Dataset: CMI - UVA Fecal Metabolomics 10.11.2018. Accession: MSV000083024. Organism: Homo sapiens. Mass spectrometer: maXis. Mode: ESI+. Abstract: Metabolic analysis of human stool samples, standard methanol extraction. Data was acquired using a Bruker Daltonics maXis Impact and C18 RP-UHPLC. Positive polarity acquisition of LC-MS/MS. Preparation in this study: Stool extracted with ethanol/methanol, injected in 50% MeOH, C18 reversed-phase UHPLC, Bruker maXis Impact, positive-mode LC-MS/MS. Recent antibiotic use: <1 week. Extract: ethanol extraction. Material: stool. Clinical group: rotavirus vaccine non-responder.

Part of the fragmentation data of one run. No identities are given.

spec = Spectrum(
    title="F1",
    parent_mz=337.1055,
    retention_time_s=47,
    peak_mz=[82.0649, 90.0652, 116.0770, 118.9438, 121.0680, 132.1027, 146.0791, 150.0613, 151.0241, 153.0653, 158.1153, 160.0121, 164.1073, 173.1229, 189.0940, 192.9975, 210.0712, 232.0534, 241.0178, 244.0813, 247.9699, 283.1684, 299.1616, 300.1750, 301.1375, 317.1735, 335.1811, 337.1038],
    int=[8, 9, 9, 9, 8, 13, 12, 12, 9, 15, 11, 10, 11, 12, 11, 9, 10, 12, 10, 10, 10, 9, 13, 13, 9, 20, 9, 100]
)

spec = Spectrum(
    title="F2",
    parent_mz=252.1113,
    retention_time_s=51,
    peak_mz=[77.0398, 79.0729, 81.0725, 84.9588, 87.0426, 117.0571, 119.0414, 120.0826, 121.0651, 125.0694, 126.9851, 127.0388, 130.9999, 135.0499, 135.0649, 136.0627, 137.0629, 148.9511, 156.0544, 157.0544, 163.0254, 181.0371, 187.0750, 206.0400, 216.0742, 223.0515, 225.0807, 243.0685],
    int=[5, 4, 4, 8, 4, 9, 4, 9, 13, 4, 4, 8, 4, 4, 4, 100, 8, 4, 5, 4, 4, 7, 4, 4, 5, 10, 4, 3]
)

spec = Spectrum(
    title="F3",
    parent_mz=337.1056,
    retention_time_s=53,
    peak_mz=[83.0528, 84.0820, 98.0624, 144.0850, 146.0939, 157.1241, 161.0970, 164.1057, 164.9843, 173.0122, 200.1308, 210.0763, 210.1152, 219.1251, 232.0538, 245.0941, 246.0840, 249.1407, 253.1626, 253.2848, 263.9870, 272.1308, 281.1540, 299.1592, 311.0626, 317.1669, 335.1113, 337.1057],
    int=[5, 4, 4, 4, 4, 4, 6, 9, 5, 6, 7, 7, 4, 5, 5, 5, 4, 4, 5, 4, 4, 5, 22, 5, 8, 8, 4, 100]
)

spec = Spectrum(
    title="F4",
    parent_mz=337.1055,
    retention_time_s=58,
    peak_mz=[80.9514, 85.0644, 86.0948, 87.0786, 92.9208, 96.0502, 120.0805, 131.0676, 136.0623, 149.0605, 150.1136, 164.1054, 166.0854, 166.1225, 167.0883, 177.0080, 189.1233, 192.1060, 204.0276, 209.0001, 219.9903, 252.9571, 274.1575, 281.1487, 293.1493, 299.1615, 317.1829, 337.1047],
    int=[5, 5, 8, 5, 6, 5, 27, 5, 6, 5, 6, 15, 15, 5, 7, 9, 7, 8, 6, 6, 7, 5, 5, 36, 5, 9, 14, 100]
)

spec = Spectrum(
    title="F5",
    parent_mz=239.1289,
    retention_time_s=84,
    peak_mz=[83.0678, 84.9602, 86.0980, 105.0331, 119.0526, 121.0661, 123.0452, 124.9664, 129.0691, 134.9183, 135.0466, 135.9432, 149.0605, 150.0557, 154.0499, 156.0788, 160.9930, 163.0756, 164.0808, 164.9532, 165.0837, 176.9861, 181.0770, 182.0608, 183.0157, 201.0097, 205.1355, 223.0143],
    int=[14, 24, 16, 100, 17, 41, 18, 19, 16, 18, 32, 15, 19, 15, 17, 18, 17, 80, 21, 14, 16, 21, 15, 19, 15, 17, 21, 21]
)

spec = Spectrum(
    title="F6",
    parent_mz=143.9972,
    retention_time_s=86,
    peak_mz=[84.0795, 84.9602, 86.0979, 97.0682, 100.0747, 102.9700, 104.0404, 114.9644, 116.0723, 120.9811, 122.0244, 123.0052, 125.9893, 127.0744, 132.0757, 143.9948],
    int=[29, 100, 7, 11, 7, 18, 8, 4, 11, 9, 11, 6, 15, 18, 3, 9]
)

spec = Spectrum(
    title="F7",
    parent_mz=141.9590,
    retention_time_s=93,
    peak_mz=[84.9601, 86.0982, 87.9485, 90.9460, 97.9697, 100.0782, 100.9956, 102.9712, 113.0315, 113.1094, 113.9592, 115.9787, 118.9413, 123.0646, 124.0742, 125.0936, 125.9873, 131.9774, 141.9590],
    int=[95, 40, 37, 23, 66, 27, 52, 31, 43, 30, 26, 29, 43, 47, 100, 43, 64, 72, 31]
)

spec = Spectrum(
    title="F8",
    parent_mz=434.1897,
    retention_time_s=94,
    peak_mz=[86.0576, 112.0413, 112.1093, 125.1105, 127.0869, 128.0680, 129.1348, 159.0554, 164.0311, 169.0987, 215.0877, 221.0077, 224.0812, 235.0568, 240.1663, 244.0093, 247.9351, 264.9737, 271.1195, 306.1342, 337.1176, 345.0622, 347.1612, 376.1820, 416.1733, 419.2047, 426.0999, 434.1882],
    int=[4, 5, 5, 6, 9, 5, 4, 4, 4, 27, 8, 4, 4, 9, 4, 6, 7, 7, 5, 6, 5, 5, 5, 4, 5, 7, 6, 100]
)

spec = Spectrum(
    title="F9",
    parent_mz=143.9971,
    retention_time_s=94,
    peak_mz=[75.0491, 84.9261, 84.9594, 85.0276, 86.0957, 86.9567, 87.9884, 102.9722, 125.0773, 127.0306, 132.0398, 143.9990],
    int=[7, 7, 100, 6, 6, 5, 3, 12, 6, 6, 5, 5]
)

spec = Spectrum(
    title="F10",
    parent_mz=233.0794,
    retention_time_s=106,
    peak_mz=[81.0684, 84.9591, 99.0586, 105.0680, 112.0278, 125.9876, 128.1043, 128.9845, 131.0018, 131.9772, 132.0876, 144.9608, 151.9744, 155.0813, 162.9728, 171.9922, 173.0763, 174.9910, 177.0100, 177.0417, 177.1315, 187.1494, 194.9626, 208.9821, 209.0094, 211.0139, 214.1462, 233.0811],
    int=[9, 16, 8, 10, 12, 14, 8, 19, 12, 16, 13, 24, 10, 8, 30, 9, 13, 10, 8, 7, 8, 10, 9, 15, 9, 14, 30, 100]
)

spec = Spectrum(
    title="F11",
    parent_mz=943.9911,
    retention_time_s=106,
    peak_mz=[127.0377, 168.0677, 188.0697, 205.0608, 211.1056, 294.8667, 303.0680, 354.0233, 404.1045, 422.0524, 437.1669, 454.7819, 552.0645, 586.8956, 600.1102, 610.5298, 612.8845, 629.3276, 632.0572, 686.0550, 716.4041, 718.4917, 741.4494, 759.1778, 759.8247, 772.8832, 834.0986, 943.9950],
    int=[5, 5, 3, 5, 5, 4, 3, 3, 3, 3, 3, 3, 2, 4, 4, 4, 4, 4, 5, 3, 4, 4, 3, 3, 3, 4, 3, 100]
)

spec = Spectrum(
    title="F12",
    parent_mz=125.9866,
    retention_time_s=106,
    peak_mz=[82.0276, 84.9601, 98.9814, 109.0231, 110.0240],
    int=[7, 100, 9, 40, 5]
)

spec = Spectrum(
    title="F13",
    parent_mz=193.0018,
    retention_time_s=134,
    peak_mz=[84.9587, 89.0617, 100.9857, 102.9453, 107.0455, 107.9490, 116.0718, 123.0123, 123.0422, 132.1050, 135.0449, 136.9644, 138.9518, 139.0316, 148.0418, 148.9814, 150.9917, 151.0557, 156.9674, 163.9355, 164.9874, 165.0089, 165.0683, 166.0421, 168.9545, 175.0283, 176.0760, 193.0035],
    int=[65, 10, 10, 12, 12, 15, 15, 12, 16, 15, 50, 9, 17, 12, 25, 17, 16, 10, 19, 14, 34, 44, 13, 14, 16, 14, 13, 100]
)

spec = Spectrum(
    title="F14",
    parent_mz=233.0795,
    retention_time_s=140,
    peak_mz=[84.9590, 85.0275, 86.0569, 113.9624, 126.0409, 126.9910, 131.0774, 143.0760, 143.9922, 144.9565, 146.9990, 152.9908, 159.9666, 162.9691, 163.9704, 174.9932, 177.0766, 180.9805, 187.0150, 190.9715, 192.9967, 207.0006, 208.9723, 214.1501, 215.0176, 217.0879, 224.8730, 233.0807],
    int=[23, 32, 11, 12, 13, 15, 15, 14, 12, 26, 12, 12, 14, 61, 15, 13, 17, 17, 14, 31, 27, 14, 34, 12, 13, 13, 13, 100]
)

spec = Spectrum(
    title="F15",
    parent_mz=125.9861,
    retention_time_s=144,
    peak_mz=[81.0691, 84.9583, 99.0467, 101.0335, 102.9695, 105.0272, 108.0441, 108.9569, 109.0289, 109.0642],
    int=[10, 100, 8, 12, 8, 3, 8, 10, 13, 9]
)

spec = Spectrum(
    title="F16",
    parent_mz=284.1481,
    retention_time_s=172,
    peak_mz=[79.0533, 82.0647, 84.0798, 86.0969, 91.0546, 93.0665, 95.0849, 109.0630, 111.0845, 112.0500, 119.0803, 121.0282, 124.0740, 131.0736, 148.1138, 149.1092, 150.0906, 155.1087, 159.1077, 172.0582, 220.1306, 222.1889, 223.1895, 239.1798, 240.1971, 267.1311, 282.1781, 284.1497],
    int=[4, 3, 4, 8, 3, 3, 5, 3, 3, 6, 3, 6, 3, 3, 3, 4, 5, 3, 4, 3, 4, 4, 3, 3, 8, 4, 3, 100]
)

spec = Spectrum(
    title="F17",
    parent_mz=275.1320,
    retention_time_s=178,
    peak_mz=[86.0969, 118.0639, 167.0732, 168.0793, 180.0826, 194.0937, 201.0325, 202.0427, 230.0742, 231.0795, 232.0707, 275.1318],
    int=[4, 6, 61, 6, 6, 3, 8, 10, 100, 12, 31, 4]
)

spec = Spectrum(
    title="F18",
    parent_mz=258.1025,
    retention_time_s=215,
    peak_mz=[79.0558, 105.0337, 106.0368, 112.9865, 115.0093, 116.9996, 117.0907, 118.0956, 123.0425, 133.0171, 140.0407, 154.0775, 160.9920, 163.0756, 164.0792, 165.0828, 173.0490, 179.0025, 180.0065, 184.0059, 191.0608, 197.0137, 197.0840, 206.0904, 215.0219, 245.0789, 245.1468, 255.0614],
    int=[7, 100, 30, 6, 6, 5, 20, 15, 4, 7, 4, 5, 26, 83, 85, 4, 5, 36, 4, 6, 8, 38, 12, 9, 40, 5, 4, 4]
)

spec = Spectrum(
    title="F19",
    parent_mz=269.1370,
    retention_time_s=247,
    peak_mz=[77.0384, 81.0690, 82.0716, 92.9564, 93.0690, 99.0816, 107.0901, 109.1016, 153.0900, 154.0464, 175.1578, 178.0815, 185.0550, 198.0945, 208.0916, 210.0798, 211.1127, 213.1292, 219.0988, 222.1799, 224.1234, 231.1116, 239.1028, 246.0661, 247.0342, 249.1924, 267.1634, 269.1373],
    int=[3, 5, 3, 3, 5, 3, 5, 6, 10, 3, 3, 3, 3, 4, 4, 3, 5, 4, 4, 4, 5, 4, 3, 3, 3, 3, 5, 100]
)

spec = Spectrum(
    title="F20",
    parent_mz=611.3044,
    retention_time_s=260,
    peak_mz=[121.0666, 125.0933, 133.0846, 133.1020, 157.0865, 158.1204, 165.0907, 192.8885, 226.0869, 227.1313, 255.0868, 265.1617, 281.1418, 337.0939, 365.1262, 368.7532, 415.2332, 423.1982, 484.2785, 541.6246, 545.3783, 555.2601, 561.3153, 593.8497, 608.3867, 609.2634, 609.3557, 611.3084],
    int=[6, 7, 5, 8, 5, 5, 5, 5, 6, 8, 5, 5, 5, 5, 5, 5, 5, 5, 5, 5, 5, 5, 5, 5, 8, 7, 10, 100]
)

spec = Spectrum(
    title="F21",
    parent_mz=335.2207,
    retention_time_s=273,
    peak_mz=[81.0690, 83.0849, 91.0556, 93.0680, 106.0345, 123.0273, 125.0953, 126.0533, 131.0859, 145.0235, 149.0598, 150.0614, 157.0186, 161.0883, 165.0174, 172.1128, 193.0932, 214.1175, 220.1812, 230.1133, 235.1356, 236.1346, 242.1051, 288.1911, 300.2243, 321.2505, 333.2015, 335.2221],
    int=[2, 1, 2, 2, 2, 1, 2, 1, 3, 2, 2, 3, 1, 2, 1, 2, 1, 1, 1, 2, 2, 1, 2, 1, 2, 1, 2, 100]
)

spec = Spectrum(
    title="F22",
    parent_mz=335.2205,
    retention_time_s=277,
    peak_mz=[80.0490, 91.0540, 95.0872, 97.0674, 99.0818, 105.0320, 106.0378, 119.0891, 120.0827, 125.1033, 125.1341, 127.1097, 136.1176, 142.1194, 143.0852, 149.0587, 149.0790, 150.0620, 169.1031, 179.1455, 191.1031, 192.1065, 209.1099, 219.1047, 257.1923, 259.1616, 316.1849, 335.2213],
    int=[3, 4, 2, 2, 2, 3, 4, 3, 2, 3, 3, 2, 2, 2, 2, 3, 2, 4, 4, 2, 2, 3, 3, 3, 2, 2, 2, 100]
)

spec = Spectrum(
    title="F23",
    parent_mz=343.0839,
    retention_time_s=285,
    peak_mz=[77.0383, 105.0336, 106.0360, 149.0605, 150.0650, 163.0771, 212.9841, 239.0065, 265.0141, 267.0136, 283.0271, 285.0284, 287.0252],
    int=[3, 100, 5, 58, 9, 4, 4, 3, 5, 6, 34, 11, 3]
)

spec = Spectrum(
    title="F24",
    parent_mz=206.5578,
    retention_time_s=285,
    peak_mz=[77.0394, 84.9626, 94.0784, 105.0341, 106.0344, 106.0773, 106.9815, 122.0846, 138.0626, 138.9459, 147.9851, 149.0561, 149.0999, 150.1284, 160.9909, 166.9769, 177.9286, 178.9987, 180.0076, 181.9670, 196.2372, 196.9876, 197.0145, 204.0562, 205.0157],
    int=[9, 5, 6, 100, 15, 3, 5, 6, 4, 5, 6, 4, 4, 7, 20, 5, 3, 9, 11, 6, 8, 5, 51, 4, 7]
)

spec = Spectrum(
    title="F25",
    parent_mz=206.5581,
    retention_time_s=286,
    peak_mz=[77.0350, 81.0328, 105.0339, 133.1042, 153.0130, 157.0174, 160.9643, 160.9896, 165.9901, 177.0935, 178.1201, 180.1367, 181.0245, 195.0479, 196.0466, 197.0141, 204.0595],
    int=[3, 6, 100, 4, 4, 6, 4, 4, 3, 4, 4, 6, 3, 6, 4, 22, 10]
)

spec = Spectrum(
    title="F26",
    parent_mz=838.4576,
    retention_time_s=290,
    peak_mz=[113.0611, 168.0644, 258.1365, 280.1167, 281.1313, 296.1112, 298.1301, 309.1675, 343.2279, 405.2276, 406.2307, 423.2338, 424.2361, 492.2656, 504.2948, 505.2975, 548.2944, 560.3198, 566.2933, 567.3062, 600.3422, 618.3668, 662.3546, 663.3533, 680.3645, 681.3684, 682.3677, 838.4557],
    int=[1, 2, 2, 11, 2, 2, 3, 4, 3, 3, 1, 6, 2, 2, 8, 2, 1, 2, 11, 4, 2, 2, 8, 2, 19, 8, 2, 100]
)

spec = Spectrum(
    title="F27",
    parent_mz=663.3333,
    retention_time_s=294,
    peak_mz=[93.0694, 149.0620, 212.0796, 215.0265, 227.1306, 228.1660, 245.0827, 245.1371, 249.1105, 277.1850, 309.1295, 313.1835, 321.2058, 332.2490, 341.1873, 357.2766, 359.2918, 373.2281, 396.2619, 419.2820, 437.2142, 438.2282, 476.2285, 619.2183, 643.2524, 660.4117, 661.4066, 663.3396],
    int=[17, 34, 18, 22, 27, 16, 14, 15, 25, 15, 20, 15, 16, 14, 14, 23, 15, 24, 15, 15, 30, 22, 19, 17, 17, 17, 28, 100]
)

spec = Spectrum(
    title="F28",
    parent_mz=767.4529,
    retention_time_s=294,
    peak_mz=[81.0722, 95.0488, 97.1027, 106.0722, 107.0863, 151.1132, 178.1233, 187.1084, 189.1163, 200.0939, 211.0942, 227.1185, 228.1361, 263.1678, 271.1679, 325.1144, 337.1073, 339.1840, 351.2249, 437.2052, 570.3508, 578.3144, 580.3452, 609.2205, 611.3599, 764.4326, 765.4550, 767.4606],
    int=[8, 5, 11, 7, 10, 5, 5, 8, 11, 5, 8, 7, 8, 5, 6, 5, 13, 5, 5, 7, 6, 6, 7, 5, 6, 5, 10, 100]
)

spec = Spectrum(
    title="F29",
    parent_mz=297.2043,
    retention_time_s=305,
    peak_mz=[81.0662, 83.0828, 95.0843, 109.0514, 119.0866, 131.0046, 147.9710, 167.0299, 167.0932, 173.0032, 179.9120, 183.1716, 193.1605, 210.1212, 214.2169, 219.0368, 225.0486, 227.0586, 245.0511, 248.9812, 249.0801, 255.1416, 260.2071, 262.2340, 275.1558, 280.2335, 293.1684, 297.2002],
    int=[14, 15, 16, 14, 14, 17, 16, 20, 14, 13, 12, 14, 15, 11, 14, 19, 11, 22, 11, 12, 13, 11, 13, 13, 45, 14, 21, 100]
)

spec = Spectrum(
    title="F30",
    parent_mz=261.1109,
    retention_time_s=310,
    peak_mz=[105.0462, 107.0378, 113.0977, 135.0040, 158.9789, 159.1147, 160.0952, 165.1634, 181.0539, 245.2318, 261.1118],
    int=[11, 17, 12, 12, 15, 6, 6, 17, 9, 13, 100]
)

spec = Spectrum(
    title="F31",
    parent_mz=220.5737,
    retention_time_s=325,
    peak_mz=[77.0377, 81.0347, 83.0895, 84.0872, 105.0336, 106.0344, 110.9532, 114.9597, 131.9786, 147.0710, 153.9913, 160.9926, 161.0885, 163.0051, 163.0714, 164.0665, 172.9897, 179.0025, 184.0016, 197.0126, 198.0129, 199.1700, 200.9836, 202.0128, 203.0930, 208.9499, 209.0659, 215.0233],
    int=[17, 5, 5, 5, 100, 9, 5, 3, 3, 5, 5, 7, 6, 4, 4, 4, 3, 21, 5, 12, 6, 4, 5, 7, 4, 4, 3, 23]
)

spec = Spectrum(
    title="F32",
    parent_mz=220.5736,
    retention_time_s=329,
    peak_mz=[77.0379, 105.0084, 105.0335, 106.0338, 115.0565, 129.0671, 130.9998, 153.9904, 160.9896, 163.0767, 165.0696, 166.0617, 170.9962, 177.0865, 179.0035, 197.0146, 209.0630, 209.2487, 215.0244],
    int=[6, 4, 100, 4, 3, 3, 10, 4, 14, 9, 4, 4, 4, 4, 18, 18, 5, 4, 28]
)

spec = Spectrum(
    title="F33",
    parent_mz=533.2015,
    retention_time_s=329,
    peak_mz=[105.0335, 106.0383, 149.0611, 160.9919, 163.0759, 164.0789, 179.0020, 197.0138, 215.0227, 301.1094, 362.1285, 363.1319, 399.1143, 503.1403, 504.1417, 521.1503],
    int=[35, 3, 4, 6, 31, 5, 7, 11, 8, 23, 100, 9, 7, 14, 5, 4]
)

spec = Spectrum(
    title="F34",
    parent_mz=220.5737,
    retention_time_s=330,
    peak_mz=[77.0366, 95.0478, 105.0339, 105.9494, 106.0359, 121.1062, 140.9834, 149.9829, 160.9932, 163.0765, 164.0800, 165.0002, 175.0865, 179.0027, 184.0000, 189.0646, 197.0146, 200.0631, 203.1482, 215.0225, 219.0311],
    int=[11, 7, 100, 5, 10, 3, 3, 3, 4, 23, 6, 3, 3, 22, 5, 3, 16, 3, 3, 14, 3]
)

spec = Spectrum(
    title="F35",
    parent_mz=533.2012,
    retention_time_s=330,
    peak_mz=[99.0794, 105.0332, 160.9912, 163.0765, 164.0794, 179.0022, 197.0121, 215.0222, 301.1106, 362.1285, 363.1319, 399.1117, 503.1405, 504.1417, 521.1573],
    int=[3, 39, 7, 28, 6, 10, 10, 6, 25, 100, 12, 5, 15, 4, 5]
)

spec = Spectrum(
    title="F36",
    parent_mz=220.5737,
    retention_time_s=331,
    peak_mz=[81.0708, 93.0732, 96.0552, 105.0338, 106.0348, 118.9848, 131.0033, 137.1327, 142.9918, 146.8773, 147.9871, 152.0589, 157.0141, 159.0309, 160.9947, 163.0775, 164.9876, 166.0013, 168.0065, 179.0031, 180.0971, 184.0037, 191.0048, 197.0128, 199.1128, 208.9966, 209.0742, 215.0225],
    int=[5, 6, 7, 100, 10, 5, 5, 4, 4, 5, 6, 6, 5, 5, 16, 20, 8, 10, 6, 11, 5, 6, 4, 27, 5, 6, 4, 22]
)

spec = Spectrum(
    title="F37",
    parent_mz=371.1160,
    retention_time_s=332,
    peak_mz=[77.0377, 95.0835, 97.0476, 99.0790, 101.0144, 105.0338, 106.0381, 131.0660, 131.0900, 149.0622, 162.1180, 163.0200, 163.0767, 164.0783, 180.1184, 182.9801, 191.0049, 191.9708, 194.9819, 195.0510, 201.9967, 207.9856, 222.1503, 267.1934, 293.2217, 295.0564, 331.2990, 341.0240],
    int=[8, 4, 5, 6, 5, 100, 6, 5, 6, 6, 5, 5, 57, 11, 5, 5, 5, 5, 5, 6, 5, 6, 6, 5, 6, 6, 5, 5]
)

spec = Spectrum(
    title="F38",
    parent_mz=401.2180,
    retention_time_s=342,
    peak_mz=[81.0678, 89.0591, 113.0664, 121.0956, 123.0084, 133.0811, 141.0177, 142.0205, 145.0154, 159.0286, 160.0308, 163.0730, 169.0143, 169.1235, 170.0165, 172.0978, 187.0249, 188.0258, 189.0420, 197.0086, 215.0177, 225.0744, 233.0286, 243.0906, 271.0851, 319.1962, 377.9461, 399.2561],
    int=[10, 15, 4, 5, 46, 5, 37, 9, 8, 32, 7, 6, 58, 6, 8, 4, 100, 6, 5, 14, 46, 7, 6, 13, 15, 5, 6, 12]
)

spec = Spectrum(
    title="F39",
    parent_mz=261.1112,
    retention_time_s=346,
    peak_mz=[83.0468, 84.0525, 103.0561, 109.1049, 131.0404, 131.9969, 141.9587, 146.0441, 147.0787, 153.0932, 172.9498, 179.0865, 180.9534, 190.9599, 197.0685, 199.0211, 202.8636, 205.0526, 224.0504, 247.0439, 261.1139],
    int=[9, 8, 11, 8, 9, 11, 13, 9, 8, 12, 17, 10, 6, 3, 6, 9, 6, 7, 7, 7, 100]
)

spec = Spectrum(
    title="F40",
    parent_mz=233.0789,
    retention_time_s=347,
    peak_mz=[91.0553, 93.0179, 93.0706, 103.0104, 109.1004, 131.0014, 139.0329, 148.0521, 149.0148, 151.1500, 151.9385, 167.0173, 173.0453, 174.9949, 189.1180, 192.0760, 198.1273, 204.1265, 211.2148, 212.2116, 214.8233, 227.9608, 233.0818],
    int=[14, 9, 6, 9, 10, 21, 12, 12, 5, 9, 8, 10, 4, 10, 12, 12, 11, 13, 5, 10, 11, 9, 100]
)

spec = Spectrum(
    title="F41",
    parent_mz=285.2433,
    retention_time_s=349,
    peak_mz=[79.0399, 81.0682, 83.0842, 93.0709, 95.0867, 105.0272, 109.0559, 109.1016, 114.1370, 120.0813, 123.1073, 135.1171, 137.1315, 140.1082, 145.1219, 150.1351, 153.0598, 160.9733, 165.1650, 175.9084, 186.9986, 191.1872, 211.2070, 223.2073, 229.2185, 245.8906, 247.2330, 285.2435],
    int=[4, 5, 5, 5, 6, 4, 5, 9, 4, 8, 6, 4, 5, 4, 6, 7, 4, 3, 5, 4, 4, 5, 8, 4, 7, 4, 4, 100]
)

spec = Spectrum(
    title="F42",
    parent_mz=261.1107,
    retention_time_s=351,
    peak_mz=[91.0406, 95.0904, 98.9765, 123.0802, 147.0802, 186.0397, 191.1398, 192.1415, 201.1855, 243.2078, 261.1126],
    int=[19, 12, 9, 8, 10, 18, 13, 9, 12, 13, 100]
)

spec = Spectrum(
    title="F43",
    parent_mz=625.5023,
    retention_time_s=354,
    peak_mz=[131.0022, 303.1855, 322.2272, 322.7299, 323.2563, 324.2625, 325.2360, 326.2397],
    int=[3, 6, 33, 15, 77, 15, 100, 18]
)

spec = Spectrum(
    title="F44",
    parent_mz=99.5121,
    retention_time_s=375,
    peak_mz=[82.0086, 88.0044, 88.9998, 92.0412, 96.0091, 97.0097, 98.0092],
    int=[9, 41, 4, 9, 46, 100, 23]
)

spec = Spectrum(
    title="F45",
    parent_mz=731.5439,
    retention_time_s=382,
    peak_mz=[337.2047, 374.2589, 374.7605, 377.2681, 378.2710, 379.2768],
    int=[3, 13, 6, 100, 17, 3]
)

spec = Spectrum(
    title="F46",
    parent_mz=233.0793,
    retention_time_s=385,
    peak_mz=[102.9690, 104.9526, 109.9346, 118.9621, 153.9788, 169.0053, 180.9969, 190.9785, 210.8479],
    int=[74, 84, 68, 100, 76, 37, 74, 55, 29]
)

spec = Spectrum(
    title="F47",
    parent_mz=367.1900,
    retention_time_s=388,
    peak_mz=[86.0589, 116.9724, 125.9842, 126.9709, 131.0005, 140.9871, 143.0013, 157.0142, 158.9769, 158.9942, 159.0371, 170.9947, 173.0089, 174.9907, 177.0089, 181.0543, 189.0045, 199.0014, 285.1342, 303.1448, 305.1400, 321.1602, 323.1597, 339.1689, 340.1665, 341.1603, 344.1780, 365.1375],
    int=[7, 22, 7, 10, 17, 7, 7, 7, 11, 9, 7, 15, 12, 27, 8, 9, 28, 7, 12, 26, 8, 42, 9, 65, 9, 14, 10, 100]
)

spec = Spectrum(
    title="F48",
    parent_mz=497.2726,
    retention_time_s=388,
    peak_mz=[86.0959, 89.0575, 104.1045, 116.9644, 133.0880, 141.1621, 145.0173, 148.9607, 165.0968, 169.0528, 173.0117, 247.0236, 266.7126, 267.1640, 268.1749, 285.1737, 303.1421, 303.1845, 307.1662, 337.1111, 339.1767, 344.1588, 368.2349, 441.2188, 479.3979, 494.3544, 495.3134, 497.2753],
    int=[2, 3, 2, 2, 3, 2, 2, 2, 3, 2, 2, 2, 1, 2, 3, 2, 2, 13, 2, 2, 3, 2, 2, 4, 2, 2, 2, 100]
)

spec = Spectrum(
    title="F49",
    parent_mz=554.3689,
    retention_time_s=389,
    peak_mz=[105.0378, 117.9588, 119.0854, 143.0815, 152.9567, 164.9599, 165.9905, 174.9968, 176.1283, 179.1442, 193.0851, 218.1181, 248.1413, 298.0850, 298.1255, 322.1695, 339.1335, 339.1704, 355.1824, 367.2889, 378.2048, 412.4099, 434.4514, 469.2219, 519.3029, 537.3633, 537.9882, 554.3700],
    int=[7, 7, 7, 5, 6, 5, 5, 7, 6, 5, 6, 5, 8, 7, 9, 6, 5, 12, 5, 5, 5, 5, 5, 6, 5, 6, 7, 100]
)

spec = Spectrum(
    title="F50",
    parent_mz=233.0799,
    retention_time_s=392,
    peak_mz=[84.9578, 97.0638, 105.0384, 132.0088, 137.1382, 158.9865, 160.9878, 164.9666, 174.1097, 175.0236, 180.9344, 189.1106, 191.0940, 191.1186, 200.1302, 207.0227, 214.0847, 221.0319, 229.0275, 229.1139, 231.0548, 233.0802],
    int=[14, 12, 9, 22, 5, 20, 8, 15, 12, 14, 16, 9, 13, 17, 12, 14, 6, 17, 15, 6, 12, 100]
)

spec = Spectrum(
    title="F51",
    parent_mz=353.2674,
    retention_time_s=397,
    peak_mz=[81.0688, 90.0539, 94.9688, 110.0722, 112.0303, 114.1311, 122.9759, 135.0812, 140.9834, 143.0034, 155.0172, 174.9878, 199.9698, 213.0424, 217.0395, 258.8557, 259.0785, 287.0241, 295.2133, 313.2035, 313.3073, 329.1729, 331.1576, 332.2185, 333.2493, 337.1151, 351.2171, 353.2699],
    int=[5, 12, 4, 6, 11, 4, 5, 4, 5, 6, 4, 6, 4, 4, 4, 4, 4, 4, 5, 7, 4, 5, 6, 6, 6, 5, 8, 100]
)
